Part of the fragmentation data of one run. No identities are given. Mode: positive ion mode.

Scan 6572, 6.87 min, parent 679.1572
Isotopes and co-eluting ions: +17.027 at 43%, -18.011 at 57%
97.0313|464
123.0596|310
200.9485|310
219.0765|155
232.0946|155
235.0629|155
239.0443|155
244.8128|155
250.1120|464
254.0749|155
262.2466|155
296.9698|464
314.9798|310
337.1048|155
343.1021|155
343.7454|155
345.0443|155
348.0922|619
348.6956|155
352.0654|155
415.0412|310
426.0387|310
428.0543|619
450.0350|999
478.0228|310
500.0909|619
540.0690|464
542.1023|310

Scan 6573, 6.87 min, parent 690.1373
97.0327|130
123.0611|130
136.0656|519
180.7787|130
205.0050|130
232.0924|260
240.0296|130
246.9858|130
247.7992|130
250.0965|130
276.0959|130
307.9484|130
311.9865|130
326.2149|130
326.7736|130
348.1001|260
415.0154|130
428.0659|260
441.0409|130
454.0479|999
470.1129|260
524.0908|260
532.0677|260
542.0958|260
546.0721|260
550.0762|792
562.8162|260
568.0930|953

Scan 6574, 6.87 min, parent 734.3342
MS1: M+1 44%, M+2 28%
84.0780|23
86.0990|23
97.0258|23
107.9311|23
120.9577|23
124.0813|23
129.1094|69
217.0324|23
244.1316|46
315.0671|23
337.9465|23
342.1578|23
354.2099|23
355.1707|46
362.1598|23
368.3400|23
373.0590|23
373.1947|69
426.9646|23
454.0359|23
455.9124|23
470.2318|23
481.7356|23
490.2431|46
516.4551|23
585.2979|69
716.3226|46
734.3348|999

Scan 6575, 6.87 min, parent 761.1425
70.0927|107
97.0341|321
120.0845|214
123.0580|214
195.8139|107
213.0733|107
232.0903|214
239.7880|107
302.8572|107
315.9708|107
325.8242|107
348.0739|107
350.7508|107
365.8493|107
428.0572|214
450.0410|214
506.1211|214
524.0908|214
542.1154|214
544.0772|214
546.0688|214
553.0996|214
564.0804|533
570.9102|214
664.1530|428
686.1022|214
723.9974|214
734.3463|999

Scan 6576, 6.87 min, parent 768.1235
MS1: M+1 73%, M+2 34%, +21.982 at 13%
97.0300|54
136.0656|240
159.0664|54
217.9713|54
232.0903|135
261.1417|108
341.1110|54
354.0935|54
428.0484|164
437.2564|54
452.0586|108
531.0146|54
532.0385|442
548.0839|54
558.2577|108
628.0623|568
646.0745|999
664.1458|54
761.3672|54
768.1257|286

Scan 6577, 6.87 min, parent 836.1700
136.0673|64
232.0967|48
261.1371|32
428.0484|94
524.0779|288
532.0353|32
542.0892|469
562.0329|32
563.0529|32
580.0296|32
628.0411|32
646.0674|89
664.1385|999
736.6598|32
768.1530|32
768.4218|64

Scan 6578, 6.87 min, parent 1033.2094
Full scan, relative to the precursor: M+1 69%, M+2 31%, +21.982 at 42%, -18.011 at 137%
180.2161|54
216.9847|54
218.8519|54
243.2979|54
260.2681|54
302.8229|54
345.0364|54
345.9847|54
348.0948|109
349.0867|54
429.0259|54
508.6790|54
518.7828|54
524.0779|164
524.7216|54
529.9886|54
542.0827|272
546.0688|109
562.9862|54
564.0704|566
568.0930|54
578.7948|109
664.1385|405
686.1390|999
832.5652|109
893.1414|164
911.1655|272
1033.2218|287

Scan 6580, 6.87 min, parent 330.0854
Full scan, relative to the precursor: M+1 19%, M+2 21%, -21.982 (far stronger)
62.9619|200
70.0703|200
73.0818|200
82.0479|200
85.9061|200
98.9833|200
105.0711|200
121.9490|200
126.8708|200
135.1573|200
136.0722|200
136.9162|200
138.8237|200
144.0685|200
148.1898|200
152.0416|400
156.0569|200
177.0605|200
190.0904|200
191.0507|200
201.0482|200
204.1688|400
205.0895|200
210.0297|200
285.0718|999
312.0734|400
313.0598|400
330.0872|400

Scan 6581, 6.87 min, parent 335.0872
81.0352|78
98.9875|999
109.0318|131
127.0434|36
163.0651|35
173.0294|74
261.0486|49

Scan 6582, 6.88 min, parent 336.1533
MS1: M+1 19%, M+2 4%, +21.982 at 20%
74.0268|33
84.0471|453
87.0562|70
98.9861|521
109.0318|42
110.0350|33
126.0569|999
133.0660|227
138.0565|103
168.0759|33
173.0257|33
204.0925|72

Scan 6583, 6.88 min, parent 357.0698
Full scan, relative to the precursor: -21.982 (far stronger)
70.0703|145
79.0012|72
84.0509|145
85.0304|72
87.0628|72
96.0730|72
98.9847|145
115.0395|145
122.8445|72
126.0648|217
128.0465|145
133.0660|217
136.0935|145
138.0631|145
139.0789|72
149.0636|72
164.0752|72
168.0759|72
173.8604|72
177.0006|999
184.0835|145
195.0085|362
203.0578|217
228.0742|145
264.8841|145
265.0237|362
283.0348|145
357.0749|290

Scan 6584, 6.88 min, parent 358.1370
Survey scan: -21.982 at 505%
70.0727|69
85.0343|69
89.0581|69
93.9743|69
103.0412|69
110.0718|69
123.0565|981
129.0855|69
135.0495|69
137.8881|69
141.1449|69
143.0363|394
155.0455|69
158.1496|69
165.0759|69
177.0081|69
184.0663|69
186.0949|69
194.1009|69
195.0105|137
225.0998|137
238.0935|137
243.1029|531
285.1122|137
313.1170|275
314.1399|137
341.1111|206
358.1327|999

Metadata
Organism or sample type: Homo sapiens
Acquired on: ABI Sciex 6600 TripleTOF
This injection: genotype: YEATS9 knockdown; strain: MCF-7; material: breast cancer cells; sample source: MCF-7 cell; chromatography: Reversed phase; ACQUITY UPLC BEH Amide (100 x 2.1mm,1.7um)
Data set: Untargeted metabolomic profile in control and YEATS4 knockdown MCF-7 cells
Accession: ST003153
